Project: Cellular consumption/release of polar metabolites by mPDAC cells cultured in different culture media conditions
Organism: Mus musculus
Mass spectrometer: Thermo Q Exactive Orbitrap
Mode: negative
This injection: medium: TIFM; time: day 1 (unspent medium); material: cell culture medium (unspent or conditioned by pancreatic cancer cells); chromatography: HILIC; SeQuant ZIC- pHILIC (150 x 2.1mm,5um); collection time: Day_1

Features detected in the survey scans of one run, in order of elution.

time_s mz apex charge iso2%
876 315.930 2.0e4 - -
877 115.005 4.0e4 - -
877 159.479 3.6e4 - -
877 184.081 2.2e4 - -
878 94.994 1.6e5 - -
878 263.109 4.7e4 - -
878 285.091 3.5e4 - -
878 136.938 2.8e4 - -
878 159.538 2.0e4 - -
879 201.108 1.6e5 - -
879 136.100 1.4e5 - -
879 178.123 1.2e5 - -
879 180.123 4.1e4 - -
879 137.992 3.8e4 - -
879 359.259 2.3e4 - -
880 241.101 5.3e4 - -
880 865.173 2.6e4 - -
882 172.953 5.9e4 - -
882 423.940 3.3e4 - -
882 118.928 2.8e4 - -
882 139.977 2.4e4 - -
883 94.972 4.2e4 - -
883 307.074 3.9e4 - -
883 143.109 2.1e4 - -
885 136.938 2.9e4 - -
886 423.986 3.2e4 - -
886 335.003 2.1e4 - -
888 94.994 1.5e5 - -
889 292.202 2.3e4 - -
889 138.984 2.3e4 - -
889 83.037 2.2e4 - -
890 194.898 3.5e4 - -
890 235.923 2.2e4 - -
891 637.925 3.3e4 - -
891 159.421 2.0e4 - -
891 662.394 2.0e4 - -
894 94.990 7.5e4 - -
894 172.953 5.1e4 - -
894 364.892 2.3e4 - -
894 172.935 2.1e4 - -
895 127.949 2.0e4 - -
895 159.540 2.0e4 - -
896 94.994 1.5e5 - -
897 423.960 3.2e4 - -
897 115.922 2.9e4 - -
897 662.406 2.1e4 - -
897 142.052 2.0e4 - -
898 136.938 3.2e4 - -
898 369.874 2.4e4 - -
902 196.978 2.4e4 - -
903 94.973 4.5e4 - -
903 115.005 3.6e4 - -
903 523.383 1.9e4 - -
906 368.874 6.9e4 - -
906 159.480 3.7e4 - -
907 637.904 2.8e4 - -
910 136.045 3.3e4 - -
912 194.898 4.8e4 - -
912 352.861 4.1e4 - -
912 498.832 2.5e4 - -
913 274.883 1.2e5 - -
913 118.928 7.0e4 - -
915 194.915 3.9e4 - -
915 358.884 2.5e4 - -
915 241.967 2.1e4 - -
917 140.979 2.3e4 - -
918 428.841 5.8e4 - -
918 291.896 3.9e4 - -
918 136.045 3.8e4 - -
919 117.930 2.5e5 1 -
919 114.935 1.0e5 - -
919 196.912 8.3e4 - -
921 270.891 6.8e4 - -
921 446.852 4.6e4 1 -
921 637.927 3.0e4 - -
921 99.926 2.8e4 - -
923 196.905 2.6e5 - -
923 350.864 2.5e5 1 -
923 194.899 5.5e4 - -
923 143.917 5.2e4 - -
923 197.905 4.2e4 - -
923 172.953 4.1e4 - -
923 275.882 2.3e4 - -
923 135.032 2.1e4 - -
923 523.375 2.1e4 - -
924 290.896 1.5e5 - -
924 274.890 2.5e4 - -
924 865.167 2.2e4 - -
924 159.541 2.0e4 - -
926 194.917 5.7e4 - -
926 429.841 2.6e4 - -
926 99.926 2.1e4 - -
926 553.769 2.1e4 - -
927 176.896 3.8e4 - -
927 224.918 2.0e4 - -
929 112.938 1.0e5 - -
929 94.986 4.4e4 - -
929 95.985 2.0e4 - -
930 115.005 4.2e4 - -
930 172.967 3.9e4 - -
930 193.913 2.1e4 - -
931 94.994 1.6e5 - -
931 360.891 2.0e4 - -
932 172.952 4.0e4 - -
934 136.045 3.7e4 - -
935 256.881 2.1e4 - -
936 337.901 2.2e4 - -
940 154.089 2.2e4 - -
944 138.021 1.9e4 - -
946 115.005 3.4e4 - -
948 94.978 9.3e4 - -
948 94.972 5.3e4 - -
951 564.860 2.2e4 - -
952 238.894 2.0e5 - -
952 260.876 5.0e4 - -
952 414.879 3.1e4 - -
953 136.045 3.9e4 - -
953 115.922 2.0e4 - -
955 94.973 4.1e4 - -
955 252.926 2.7e4 - -
957 637.927 3.1e4 - -
957 115.004 3.0e4 - -
957 136.938 2.6e4 - -
958 318.861 5.4e4 - -
958 172.952 4.4e4 - -
960 423.936 4.5e4 - -
960 865.186 2.3e4 - -
962 98.968 2.2e5 - -
962 662.402 2.5e4 - -
963 376.863 2.0e4 - -
964 115.004 3.8e4 - -
965 640.841 2.0e4 - -
965 423.941 2.0e4 - -
969 159.476 3.7e4 - -
970 446.852 2.0e4 - -
971 94.978 1.0e5 - -
972 94.994 1.9e5 - -
975 398.828 2.4e4 - -
975 334.977 2.3e4 - -
977 94.972 5.2e4 - -
977 172.952 4.7e4 - -
977 340.992 2.0e4 - -
980 231.008 2.1e4 - -
